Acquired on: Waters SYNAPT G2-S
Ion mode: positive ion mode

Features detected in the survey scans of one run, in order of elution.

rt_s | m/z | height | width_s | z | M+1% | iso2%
519 | 583.221 | 2.4e2 | 3 | - | - | -
519 | 612.204 | 2.2e2 | 7 | - | - | -
519 | 578.206 | 2.2e2 | 4 | - | - | -
519 | 171.149 | 2.2e2 | 13 | - | - | -
519 | 309.252 | 2.1e2 | 2 | - | - | -
519 | 536.232 | 5.2e2 | 6 | - | - | -
519 | 354.166 | 3.5e2 | 4 | - | - | -
519 | 1070.518 | 2.5e2 | 4 | - | - | -
519 | 536.224 | 4.3e2 | 7 | - | - | -
519 | 557.246 | 4.0e2 | 4 | - | - | -
519 | 395.251 | 3.8e2 | 4 | - | - | -
519 | 327.083 | 3.6e2 | 4 | - | - | -
519 | 1055.538 | 3.1e2 | 12 | - | - | -
519 | 213.162 | 2.7e2 | 4 | - | - | -
519 | 622.222 | 2.5e2 | 6 | - | - | -
519 | 629.157 | 2.8e2 | 2 | 1 | 52 | -
519 | 628.161 | 2.4e2 | 6 | - | - | -
520 | 131.084 | 2.3e2 | 4 | - | - | -
520 | 500.296 | 2.3e2 | 7 | - | - | -
520 | 605.184 | 3.9e2 | 7 | - | - | -
520 | 552.192 | 3.6e2 | 4 | - | - | -
520 | 534.191 | 3.4e2 | 4 | - | - | -
520 | 576.230 | 3.1e2 | 5 | - | - | -
522 | 279.090 | 4.0e2 | 4 | - | - | -
523 | 102.012 | 2.4e2 | 7 | - | - | -
523 | 171.147 | 2.2e2 | 4 | - | - | -
523 | 556.244 | 4.2e2 | 1 | - | - | -
523 | 141.957 | 3.4e2 | 5 | - | - | -
523 | 627.163 | 2.4e2 | 5 | - | - | -
524 | 126.970 | 4.4e2 | 8 | - | - | -
524 | 133.928 | 2.8e2 | 3 | - | - | -
524 | 1031.576 | 3.0e2 | 3 | - | - | -
524 | 569.199 | 5.2e2 | 2 | - | - | -
525 | 570.212 | 5.4e2 | 3 | - | - | -
525 | 209.129 | 4.3e2 | 2 | - | - | -
525 | 414.293 | 3.0e2 | 4 | - | - | -
525 | 556.242 | 2.8e2 | 2 | - | - | -
525 | 535.325 | 4.7e2 | 1 | - | - | -
525 | 572.215 | 3.0e2 | 3 | - | - | -
526 | 319.239 | 4.9e2 | 3 | - | - | -
